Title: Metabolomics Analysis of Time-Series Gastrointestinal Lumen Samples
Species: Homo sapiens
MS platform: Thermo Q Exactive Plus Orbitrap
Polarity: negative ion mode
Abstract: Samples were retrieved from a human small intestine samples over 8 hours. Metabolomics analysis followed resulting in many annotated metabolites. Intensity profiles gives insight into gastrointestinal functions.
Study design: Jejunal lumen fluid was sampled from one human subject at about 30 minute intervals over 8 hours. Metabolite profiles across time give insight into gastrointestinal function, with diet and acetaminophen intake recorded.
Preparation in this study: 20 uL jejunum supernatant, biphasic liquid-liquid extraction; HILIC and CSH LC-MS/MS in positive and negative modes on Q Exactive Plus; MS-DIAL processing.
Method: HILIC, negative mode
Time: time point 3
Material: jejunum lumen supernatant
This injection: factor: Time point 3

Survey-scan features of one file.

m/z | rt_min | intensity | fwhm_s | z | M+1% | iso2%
360.151 | 9.52 | 1.0e5 | 2 | 1 | 16 | -
385.109 | 9.52 | 1.0e5 | 2 | - | - | -
383.141 | 9.52 | 7.8e4 | 2 | - | - | -
333.141 | 9.53 | 3.8e5 | 3 | 1 | 15 | -
170.056 | 9.54 | 7.7e4 | 3 | - | - | -
154.061 | 9.55 | 2.4e5 | 1 | - | - | -
133.013 | 9.55 | 1.3e5 | 4 | - | - | -
259.104 | 9.55 | 6.0e5 | 2 | 1 | 9 | -
159.092 | 9.55 | 1.8e5 | 1 | - | - | -
132.866 | 9.55 | 1.6e5 | 5 | - | - | -
437.162 | 9.55 | 1.3e5 | 2 | 1 | 20 | -
412.120 | 9.55 | 1.2e5 | 2 | 1 | 15 | -
428.177 | 9.55 | 8.1e4 | 2 | 1 | 21 | -
286.065 | 9.55 | 1.0e5 | 2 | - | - | -
65.013 | 9.56 | 9.6e4 | 8 | - | - | -
290.098 | 9.56 | 5.0e5 | 2 | 1 | 11 | 3
292.114 | 9.56 | 3.0e5 | 3 | 1 | 12 | -
334.125 | 9.57 | 2.3e5 | 2 | 1 | 13 | -
105.018 | 9.57 | 1.7e5 | 9 | - | - | -
133.013 | 9.57 | 1.4e5 | 4 | - | - | -
404.177 | 9.57 | 1.3e5 | 2 | 1 | 16 | -
245.088 | 9.57 | 3.2e5 | 2 | 1 | 9 | -
91.058 | 9.57 | 3.1e5 | 2 | - | - | -
131.081 | 9.57 | 2.8e5 | 1 | - | - | -
389.130 | 9.57 | 8.6e4 | 3 | - | - | -
411.199 | 9.58 | 4.3e5 | 3 | 1 | 20 | -
433.167 | 9.58 | 2.6e5 | 2 | 1 | 19 | -
132.029 | 9.58 | 2.3e5 | 5 | - | - | -
171.040 | 9.58 | 9.5e4 | 4 | - | - | -
101.023 | 9.59 | 9.6e4 | 22 | - | - | -
72.992 | 9.59 | 8.2e4 | 18 | - | - | -
347.215 | 9.60 | 5.3e5 | 3 | 1 | 13 | 7
89.023 | 9.60 | 4.2e5 | 6 | - | - | -
255.109 | 9.60 | 3.8e5 | 3 | 1 | 9 | -
179.141 | 9.60 | 2.1e5 | 3 | - | - | -
432.245 | 9.60 | 1.7e5 | 3 | 1 | 20 | -
512.282 | 9.60 | 1.3e5 | 3 | 1 | 28 | -
486.176 | 9.60 | 1.3e5 | 3 | 1 | 29 | -
138.125 | 9.60 | 1.1e5 | 3 | - | - | -
528.370 | 9.60 | 8.8e4 | 3 | 1 | 19 | -
192.050 | 9.60 | 8.0e4 | 4 | - | - | -
354.259 | 9.60 | 7.9e4 | 4 | - | - | -
260.088 | 9.61 | 4.9e5 | 3 | 1 | 11 | -
316.125 | 9.61 | 3.8e5 | 3 | 1 | 13 | -
521.326 | 9.61 | 3.7e5 | 3 | 1 | 23 | 10
174.100 | 9.61 | 3.0e5 | 3 | 1 | 5 | 17
113.023 | 9.61 | 2.8e5 | 10 | - | - | -
156.076 | 9.61 | 2.3e5 | 3 | 1 | 10 | -
460.179 | 9.61 | 2.0e5 | 2 | 1 | 23 | -
567.332 | 9.61 | 1.7e5 | 3 | 1 | 24 | 6
75.007 | 9.61 | 1.1e5 | 30 | - | - | -
393.220 | 9.61 | 8.1e4 | 3 | - | - | -
369.197 | 9.61 | 1.9e5 | 4 | 1 | 14 | 5
100.932 | 9.61 | 1.2e5 | 16 | - | - | -
219.080 | 9.62 | 1.8e5 | 3 | 1 | 12 | -
87.007 | 9.63 | 9.1e4 | 12 | - | - | -
241.091 | 9.63 | 2.8e5 | 8 | - | - | -
327.178 | 9.63 | 1.6e5 | 3 | 1 | 14 | -
390.162 | 9.63 | 1.0e5 | 2 | 1 | 22 | -
116.024 | 9.63 | 8.7e4 | 41 | - | - | -
91.058 | 9.65 | 3.3e5 | 2 | - | - | -
631.267 | 9.65 | 8.5e4 | 2 | 1 | 30 | -
134.041 | 9.65 | 3.4e5 | 6 | - | - | -
132.029 | 9.66 | 2.8e5 | 4 | 1 | 2 | -
530.257 | 9.66 | 1.2e5 | 3 | 1 | 33 | -
431.188 | 9.66 | 9.6e4 | 3 | - | - | -
285.131 | 9.66 | 8.5e4 | 4 | - | - | -
274.104 | 9.66 | 7.9e4 | 3 | - | - | -
211.082 | 9.67 | 6.0e5 | 3 | 1 | 11 | 40
158.086 | 9.67 | 3.8e5 | 7 | - | - | -
105.018 | 9.67 | 3.0e5 | 5 | - | - | -
96.968 | 9.67 | 1.9e5 | 16 | - | - | -
155.058 | 9.67 | 1.1e5 | 4 | - | - | -
635.191 | 9.67 | 8.3e4 | 2 | 1 | 27 | -
91.058 | 9.67 | 3.6e5 | 4 | 1 | 2 | -
409.121 | 9.67 | 3.3e5 | 2 | 1 | 15 | 11
133.013 | 9.67 | 1.3e5 | 4 | - | - | -
261.022 | 9.67 | 1.1e5 | 23 | - | - | -
447.183 | 9.67 | 1.1e5 | 2 | 1 | 16 | -
137.052 | 9.67 | 9.8e4 | 23 | - | - | -
450.183 | 9.67 | 9.8e4 | 2 | - | - | -
78.957 | 9.67 | 8.8e4 | 37 | - | - | -
373.208 | 9.67 | 8.7e4 | 3 | 1 | 28 | -
332.031 | 9.68 | 5.2e5 | 3 | 1 | 16 | -
179.055 | 9.68 | 4.7e5 | 23 | - | - | -
136.051 | 9.68 | 2.9e5 | 12 | - | - | -
149.044 | 9.68 | 1.1e5 | 43 | - | - | -
361.135 | 9.68 | 9.1e4 | 4 | 1 | 19 | -
494.101 | 9.68 | 8.7e4 | 2 | 1 | 21 | -
349.135 | 9.68 | 8.7e4 | 2 | - | - | -
376.146 | 9.68 | 8.3e4 | 4 | - | - | -
406.157 | 9.69 | 5.6e5 | 2 | 1 | 16 | -
89.023 | 9.69 | 4.7e5 | 8 | - | - | -
419.141 | 9.69 | 1.1e5 | 3 | 1 | 20 | -
418.157 | 9.69 | 1.1e5 | 2 | 1 | 18 | -
132.866 | 9.69 | 7.6e4 | 5 | - | - | -
135.028 | 9.69 | 1.3e5 | 4 | - | - | -
365.157 | 9.69 | 1.1e5 | 4 | - | - | -
316.125 | 9.70 | 3.8e5 | 3 | - | - | -
305.109 | 9.70 | 2.8e5 | 3 | 1 | 11 | -
561.226 | 9.70 | 2.0e5 | 3 | 1 | 23 | -
388.146 | 9.70 | 1.3e5 | 3 | 1 | 15 | -
347.120 | 9.71 | 2.7e5 | 3 | 1 | 13 | -
242.077 | 9.71 | 1.8e5 | 3 | 1 | 12 | -
247.056 | 9.71 | 1.5e5 | 4 | 1 | 10 | -
260.088 | 9.71 | 3.9e5 | 3 | 1 | 9 | -
446.152 | 9.71 | 1.4e5 | 4 | 1 | 20 | -
320.109 | 9.72 | 4.2e5 | 3 | 1 | 9 | -
283.104 | 9.72 | 3.7e5 | 3 | 1 | 13 | -
133.094 | 9.72 | 2.4e5 | 3 | 1 | 6 | -
306.093 | 9.72 | 2.3e5 | 2 | 1 | 14 | -
135.028 | 9.72 | 1.7e5 | 3 | - | - | -
191.018 | 9.72 | 1.6e5 | 11 | 1 | 10 | -
133.013 | 9.72 | 1.4e5 | 2 | - | - | -
258.038 | 9.72 | 1.1e5 | 2 | - | - | -
501.194 | 9.72 | 1.1e5 | 3 | 1 | 24 | -
362.131 | 9.72 | 7.8e4 | 3 | 1 | 9 | -
282.120 | 9.73 | 2.3e5 | 4 | 1 | 13 | -
132.029 | 9.73 | 2.1e5 | 7 | 1 | 6 | -
522.204 | 9.73 | 9.0e4 | 2 | 1 | 17 | -
105.018 | 9.74 | 2.7e5 | 6 | - | - | -
338.084 | 9.74 | 2.7e5 | 3 | 1 | 12 | -
420.172 | 9.74 | 1.6e5 | 3 | 1 | 16 | -
421.157 | 9.74 | 1.4e5 | 3 | 1 | 16 | -
317.109 | 9.74 | 9.0e4 | 3 | - | - | -
255.109 | 9.74 | 4.6e5 | 4 | 1 | 12 | -
201.050 | 9.74 | 3.6e5 | 3 | 1 | 8 | 3
219.061 | 9.74 | 3.1e5 | 3 | 1 | 8 | -
133.013 | 9.74 | 1.2e5 | 3 | - | - | -
510.168 | 9.76 | 7.5e4 | 3 | 1 | 26 | -
447.183 | 9.76 | 1.0e5 | 2 | 1 | 22 | -
356.157 | 9.76 | 1.3e5 | 3 | 1 | 16 | -
329.182 | 9.77 | 1.8e5 | 3 | 1 | 16 | -
362.874 | 9.77 | 7.7e4 | 29 | - | - | -
91.058 | 9.77 | 1.5e5 | 2 | - | - | -
377.130 | 9.77 | 1.3e5 | 4 | 1 | 15 | -
135.028 | 9.78 | 1.3e5 | 2 | - | - | -
216.134 | 9.78 | 1.8e5 | 3 | 1 | 10 | -
241.093 | 9.79 | 5.6e5 | 3 | 1 | 9 | -
96.968 | 9.79 | 1.5e5 | 3 | - | - | -
347.120 | 9.79 | 4.7e5 | 2 | 1 | 15 | 2
356.193 | 9.79 | 1.6e5 | 3 | 1 | 15 | -
383.167 | 9.80 | 2.5e5 | 2 | 1 | 14 | -
132.866 | 9.81 | 1.7e5 | 14 | - | - | -
61.987 | 9.81 | 1.1e5 | 22 | - | - | -
305.109 | 9.81 | 7.9e4 | 4 | - | - | -
246.072 | 9.81 | 1.8e5 | 3 | 1 | 7 | -
335.120 | 9.81 | 1.3e5 | 2 | 1 | 12 | -
228.062 | 9.81 | 1.2e5 | 2 | 1 | 9 | -
369.152 | 9.83 | 2.6e5 | 3 | 1 | 16 | -
346.136 | 9.84 | 1.1e5 | 2 | 1 | 15 | -
282.120 | 9.84 | 4.1e5 | 3 | 1 | 10 | -
146.922 | 9.84 | 2.8e5 | 6 | 1 | 4 | 39
192.928 | 9.84 | 2.5e5 | 6 | 1 | 4 | 37
90.932 | 9.84 | 1.3e5 | 4 | - | - | -
102.932 | 9.84 | 1.1e5 | 3 | - | - | -
105.018 | 9.84 | 7.7e4 | 3 | - | - | -
407.141 | 9.84 | 8.1e4 | 3 | 1 | 18 | -
362.131 | 9.86 | 5.4e5 | 2 | 1 | 13 | 2
96.968 | 9.87 | 1.2e5 | 2 | - | - | -
306.093 | 9.87 | 3.2e5 | 2 | 1 | 12 | 8
574.210 | 9.87 | 2.0e5 | 3 | 1 | 27 | 5
358.118 | 9.87 | 1.1e5 | 3 | 1 | 14 | -
312.130 | 9.87 | 8.9e4 | 3 | - | - | -
154.061 | 9.88 | 4.1e5 | 3 | - | - | -
283.104 | 9.88 | 2.5e5 | 4 | 1 | 11 | -
374.131 | 9.88 | 2.1e5 | 2 | 1 | 15 | -
464.162 | 9.88 | 2.0e5 | 2 | 1 | 22 | -
134.041 | 9.88 | 8.6e4 | 5 | - | - | -
159.092 | 9.88 | 1.9e5 | 5 | - | - | -
302.146 | 9.89 | 1.1e5 | 3 | 1 | 11 | -
241.093 | 9.90 | 4.3e5 | 3 | 1 | 10 | -
342.141 | 9.90 | 1.9e5 | 3 | 1 | 12 | -
202.118 | 9.90 | 1.4e5 | 4 | 1 | 9 | -
96.968 | 9.90 | 1.3e5 | 2 | - | - | -
459.256 | 9.90 | 8.3e4 | 3 | 1 | 22 | -
340.125 | 9.90 | 7.4e4 | 4 | 1 | 15 | 7
482.199 | 9.90 | 8.4e4 | 2 | 1 | 23 | -
413.214 | 9.91 | 8.7e4 | 3 | 1 | 17 | -
274.140 | 9.92 | 3.0e5 | 5 | - | - | -
389.142 | 9.92 | 1.1e5 | 2 | 1 | 15 | -
133.013 | 9.93 | 1.1e5 | 2 | - | - | -
434.152 | 9.93 | 8.3e4 | 2 | 1 | 21 | -
273.156 | 9.93 | 8.2e4 | 3 | - | - | -
96.968 | 9.93 | 1.2e5 | 3 | - | - | -
159.092 | 9.94 | 1.7e5 | 4 | - | - | -
686.274 | 9.94 | 9.2e4 | 2 | 1 | 29 | -
134.041 | 9.94 | 8.0e4 | 6 | - | - | -
89.023 | 9.95 | 3.8e5 | 43 | - | - | -
298.115 | 9.95 | 1.1e5 | 4 | 1 | 14 | 83
260.136 | 9.95 | 8.4e4 | 4 | 1 | 9 | -
425.178 | 9.97 | 1.3e5 | 4 | 1 | 14 | -
105.018 | 9.97 | 9.3e4 | 7 | - | - | -
288.130 | 9.98 | 8.2e4 | 4 | 1 | 11 | -
259.140 | 10.00 | 3.3e5 | 4 | 1 | 12 | -
135.028 | 10.00 | 3.2e5 | 9 | - | - | -
260.124 | 10.00 | 2.4e5 | 6 | 1 | 12 | -
132.866 | 10.00 | 1.9e5 | 7 | - | - | -
165.039 | 10.00 | 1.1e5 | 14 | - | - | -
61.987 | 10.00 | 9.2e4 | 5 | - | - | -
287.146 | 10.00 | 8.9e4 | 3 | 1 | 12 | 17
133.013 | 10.02 | 1.2e5 | 6 | - | - | -
243.041 | 10.03 | 4.2e5 | 3 | 1 | 6 | 9
330.177 | 10.03 | 8.7e4 | 2 | 1 | 13 | -
239.016 | 10.03 | 3.8e5 | 2 | 1 | 6 | 9
578.205 | 10.04 | 2.4e5 | 2 | 1 | 26 | 6
133.013 | 10.05 | 1.5e5 | 4 | - | - | -
132.867 | 10.05 | 1.5e5 | 1 | - | - | -
116.024 | 10.05 | 7.5e4 | 5 | - | - | -
216.908 | 10.06 | 6.0e5 | 2 | - | - | -
191.018 | 10.06 | 4.1e5 | 3 | 1 | 6 | -
291.002 | 10.06 | 3.8e5 | 2 | 1 | 8 | 4
174.936 | 10.06 | 2.1e5 | 2 | - | - | -
237.887 | 10.06 | 1.6e5 | 2 | 1 | 26 | 3
75.007 | 10.06 | 1.0e5 | 19 | - | - | -
196.922 | 10.06 | 9.3e4 | 2 | - | - | -
135.028 | 10.08 | 2.5e5 | 3 | - | - | -
340.063 | 10.08 | 1.2e5 | 3 | 1 | 15 | 8
382.147 | 10.09 | 1.0e5 | 2 | 1 | 17 | -
132.866 | 10.10 | 1.9e5 | 1 | - | - | -
130.982 | 10.11 | 2.2e5 | 4 | 1 | 11 | 13
61.987 | 10.11 | 1.1e5 | 8 | - | - | -
272.958 | 10.12 | 1.7e5 | 3 | 1 | 29 | 26
226.965 | 10.12 | 1.7e5 | 8 | 1 | 13 | 15
114.987 | 10.12 | 7.7e4 | 4 | 1 | 15 | 16
135.048 | 10.13 | 3.4e5 | 1 | - | - | -
128.877 | 10.14 | 9.6e4 | 10 | 1 | 7 | -
296.037 | 10.14 | 1.9e5 | 3 | 1 | 8 | 10
160.841 | 10.15 | 3.5e5 | 5 | - | - | -
146.937 | 10.15 | 1.8e5 | 24 | - | - | -
132.866 | 10.17 | 2.2e5 | 4 | - | - | -
135.028 | 10.17 | 2.0e5 | 4 | - | - | -
130.982 | 10.17 | 1.1e5 | 2 | - | - | -
154.061 | 10.17 | 1.1e5 | 12 | - | - | -
102.955 | 10.17 | 7.7e4 | 5 | - | - | -
135.048 | 10.19 | 3.5e5 | 3 | - | - | -
160.841 | 10.20 | 3.4e5 | 2 | - | - | -
132.866 | 10.20 | 2.5e5 | 2 | - | - | -
146.937 | 10.21 | 2.2e5 | 4 | - | - | -
112.984 | 10.22 | 5.9e5 | 37 | - | - | -
160.841 | 10.22 | 3.2e5 | 1 | - | - | -
132.866 | 10.22 | 2.4e5 | 1 | - | - | -
135.028 | 10.22 | 2.1e5 | 5 | - | - | -
96.968 | 10.22 | 1.3e5 | 13 | - | - | -
96.959 | 10.22 | 2.4e5 | 1 | - | - | -
116.024 | 10.23 | 7.7e4 | 4 | - | - | -
75.007 | 10.24 | 8.7e4 | 5 | - | - | -
146.937 | 10.24 | 2.3e5 | 3 | - | - | -
102.955 | 10.24 | 9.4e4 | 5 | - | - | -
160.841 | 10.25 | 3.9e5 | 2 | - | - | -
132.866 | 10.25 | 2.6e5 | 3 | - | - | -
102.947 | 10.25 | 8.6e4 | 23 | - | - | -
146.937 | 10.30 | 2.5e5 | 2 | - | - | -
96.959 | 10.30 | 1.8e5 | 8 | - | - | -
135.028 | 10.32 | 1.8e5 | 1 | - | - | -
146.937 | 10.32 | 2.5e5 | 2 | - | - | -
102.947 | 10.32 | 9.3e4 | 3 | - | - | -
96.968 | 10.33 | 1.1e5 | 2 | - | - | -
133.013 | 10.35 | 8.2e4 | 14 | 1 | 7 | -
132.866 | 10.35 | 3.0e5 | 6 | - | - | -
135.028 | 10.36 | 1.6e5 | 5 | - | - | -
135.048 | 10.37 | 2.3e5 | 1 | - | - | -
116.927 | 10.37 | 1.1e5 | 2 | - | - | -
146.937 | 10.38 | 2.9e5 | 3 | - | - | -
135.048 | 10.38 | 2.1e5 | 1 | - | - | -
126.879 | 10.39 | 1.8e5 | 19 | - | - | -
146.937 | 10.40 | 3.2e5 | 2 | - | - | -
132.866 | 10.40 | 3.2e5 | 2 | - | - | -
102.955 | 10.41 | 1.2e5 | 12 | - | - | -
136.908 | 10.43 | 1.3e5 | 5 | - | - | -
102.947 | 10.43 | 1.1e5 | 2 | - | - | -
164.926 | 10.43 | 1.2e5 | 76 | - | - | -
126.879 | 10.44 | 2.8e5 | 2 | - | - | -
128.876 | 10.44 | 1.7e5 | 2 | - | - | -
146.937 | 10.44 | 3.2e5 | 2 | - | - | -
75.007 | 10.44 | 7.8e4 | 3 | - | - | -
128.877 | 10.45 | 1.9e5 | 3 | 1 | 5 | -
132.866 | 10.45 | 3.1e5 | 3 | - | - | -
136.871 | 10.45 | 1.0e5 | 5 | - | - | -
372.900 | 10.47 | 1.8e5 | 23 | - | - | -
146.960 | 10.47 | 2.4e5 | 5 | - | - | -
136.908 | 10.48 | 2.1e5 | 2 | - | - | -
434.871 | 10.48 | 1.8e5 | 13 | - | - | -
102.947 | 10.48 | 1.4e5 | 1 | - | - | -
178.948 | 10.48 | 1.3e5 | 25 | - | - | -
502.858 | 10.48 | 8.3e4 | 15 | - | - | -
146.937 | 10.48 | 3.6e5 | 3 | - | - | -
132.866 | 10.49 | 3.1e5 | 1 | - | - | -
242.943 | 10.49 | 2.8e5 | 57 | - | - | -
96.968 | 10.49 | 9.3e4 | 3 | - | - | -
146.960 | 10.50 | 2.3e5 | 2 | 1 | 5 | -
132.866 | 10.50 | 3.1e5 | 1 | - | - | -
146.937 | 10.51 | 3.8e5 | 2 | - | - | -
126.879 | 10.52 | 4.1e5 | 14 | - | - | -
128.877 | 10.52 | 2.5e5 | 5 | - | - | -
102.947 | 10.52 | 1.4e5 | 3 | - | - | -
164.835 | 10.52 | 1.2e5 | 27 | - | - | -
136.871 | 10.52 | 1.1e5 | 5 | - | - | -
102.955 | 10.52 | 1.1e5 | 3 | - | - | -
134.874 | 10.52 | 9.1e4 | 13 | - | - | -
102.947 | 10.54 | 1.4e5 | 1 | - | - | -
128.877 | 10.54 | 2.2e5 | 2 | - | - | -
132.866 | 10.55 | 3.2e5 | 2 | - | - | -
96.968 | 10.55 | 1.0e5 | 2 | - | - | -
102.955 | 10.55 | 9.0e4 | 2 | - | - | -
146.937 | 10.55 | 4.2e5 | 2 | - | - | -
146.960 | 10.55 | 2.2e5 | 10 | - | - | -
61.987 | 10.55 | 7.7e4 | 16 | - | - | -
136.871 | 10.55 | 1.1e5 | 2 | - | - | -
75.007 | 10.55 | 7.4e4 | 1 | - | - | -
102.955 | 10.56 | 9.9e4 | 3 | - | - | -
75.007 | 10.57 | 7.8e4 | 2 | - | - | -
128.877 | 10.58 | 2.3e5 | 2 | - | - | -
136.908 | 10.61 | 2.0e5 | 2 | - | - | -
180.898 | 10.61 | 3.1e5 | 156 | 1 | 2 | -
136.871 | 10.61 | 1.1e5 | 2 | - | - | -
128.877 | 10.62 | 2.3e5 | 2 | - | - | -
89.023 | 10.62 | 2.2e5 | 1 | - | - | -
132.866 | 10.64 | 3.5e5 | 5 | - | - | -
136.908 | 10.64 | 2.1e5 | 3 | - | - | -
96.968 | 10.65 | 9.4e4 | 2 | - | - | -
136.871 | 10.66 | 9.6e4 | 1 | - | - | -
132.866 | 10.67 | 3.5e5 | 2 | - | - | -
136.908 | 10.67 | 2.2e5 | 4 | - | - | -
182.895 | 10.67 | 1.1e5 | 142 | - | - | -
102.955 | 10.67 | 9.1e4 | 8 | - | - | -
160.841 | 10.67 | 4.4e5 | 26 | - | - | -
146.937 | 10.68 | 5.3e5 | 8 | - | - | -
146.960 | 10.69 | 1.8e5 | 25 | - | - | -
126.879 | 10.69 | 4.0e5 | 3 | - | - | -
128.876 | 10.70 | 2.6e5 | 1 | - | - | -
320.885 | 10.70 | 2.4e5 | 80 | 1 | 9 | -
164.835 | 10.70 | 1.5e5 | 4 | 1 | 4 | -
136.871 | 10.70 | 1.0e5 | 3 | - | - | -
146.937 | 10.72 | 5.5e5 | 2 | - | - | -
136.871 | 10.72 | 9.6e4 | 3 | - | - | -
134.874 | 10.72 | 9.4e4 | 3 | - | - | -
75.007 | 10.73 | 7.5e4 | 4 | - | - | -
136.908 | 10.74 | 2.0e5 | 1 | - | - | -
96.968 | 10.74 | 9.3e4 | 5 | - | - | -
102.947 | 10.75 | 1.7e5 | 1 | - | - | -
89.023 | 10.75 | 2.7e5 | 1 | - | - | -
132.866 | 10.77 | 3.7e5 | 6 | - | - | -
102.947 | 10.77 | 2.1e5 | 2 | - | - | -
75.007 | 10.77 | 8.1e4 | 4 | - | - | -
146.937 | 10.77 | 5.9e5 | 4 | - | - | -
160.841 | 10.77 | 5.9e5 | 22 | - | - | -
170.869 | 10.77 | 5.0e5 | 128 | - | - | -
172.867 | 10.77 | 3.2e5 | 124 | - | - | -
128.876 | 10.77 | 2.6e5 | 3 | - | - | -
136.908 | 10.77 | 2.2e5 | 2 | - | - | -
164.835 | 10.77 | 1.7e5 | 19 | - | - | -
136.871 | 10.77 | 9.6e4 | 6 | - | - | -
102.955 | 10.77 | 9.2e4 | 4 | - | - | -
134.874 | 10.77 | 8.1e4 | 5 | - | - | -
126.879 | 10.78 | 4.1e5 | 4 | - | - | -
132.866 | 10.80 | 3.9e5 | 3 | - | - | -
136.908 | 10.80 | 1.9e5 | 3 | - | - | -
146.937 | 10.81 | 5.6e5 | 3 | - | - | -
132.866 | 10.84 | 3.8e5 | 1 | - | - | -
126.879 | 10.84 | 3.5e5 | 3 | - | - | -
136.908 | 10.84 | 1.9e5 | 2 | - | - | -
75.007 | 10.86 | 7.8e4 | 7 | - | - | -
146.937 | 10.87 | 6.0e5 | 2 | - | - | -
132.866 | 10.87 | 3.7e5 | 2 | - | - | -
102.955 | 10.87 | 8.7e4 | 5 | - | - | -
128.877 | 10.88 | 2.3e5 | 2 | - | - | -
126.879 | 10.89 | 3.7e5 | 3 | - | - | -
136.908 | 10.89 | 2.0e5 | 2 | - | - | -
128.877 | 10.90 | 2.2e5 | 1 | - | - | -
96.968 | 10.90 | 9.5e4 | 10 | - | - | -
126.879 | 10.91 | 3.3e5 | 1 | - | - | -
128.877 | 10.92 | 1.8e5 | 2 | - | - | -
136.908 | 10.92 | 1.9e5 | 3 | - | - | -
132.866 | 10.92 | 3.6e5 | 2 | - | - | -
146.937 | 10.94 | 6.1e5 | 2 | - | - | -
154.973 | 10.94 | 9.8e4 | 12 | - | - | -
89.023 | 10.94 | 3.0e5 | 25 | - | - | -
132.866 | 10.95 | 3.5e5 | 2 | - | - | -
128.877 | 10.95 | 1.8e5 | 2 | - | - | -
102.955 | 10.97 | 8.6e4 | 6 | - | - | -
102.947 | 10.98 | 2.3e5 | 2 | - | - | -
136.908 | 10.98 | 2.0e5 | 2 | - | - | -
146.937 | 10.98 | 6.3e5 | 2 | - | - | -
161.044 | 10.99 | 1.2e5 | 20 | - | - | -
132.866 | 11.00 | 3.8e5 | 3 | - | - | -
136.908 | 11.01 | 2.0e5 | 2 | - | - | -
154.973 | 11.01 | 1.4e5 | 4 | - | - | -
154.973 | 11.02 | 1.4e5 | 2 | - | - | -
132.866 | 11.03 | 3.3e5 | 2 | - | - | -
136.908 | 11.04 | 1.8e5 | 3 | - | - | -
154.973 | 11.05 | 1.4e5 | 7 | - | - | -
102.947 | 11.06 | 2.3e5 | 3 | - | - | -
75.007 | 11.06 | 7.4e4 | 1 | - | - | -
132.866 | 11.07 | 4.0e5 | 2 | - | - | -
126.879 | 11.07 | 3.4e5 | 7 | - | - | -
102.947 | 11.07 | 2.2e5 | 1 | - | - | -
126.879 | 11.08 | 3.2e5 | 1 | - | - | -
136.908 | 11.08 | 1.8e5 | 3 | - | - | -
132.866 | 11.09 | 3.7e5 | 1 | - | - | -
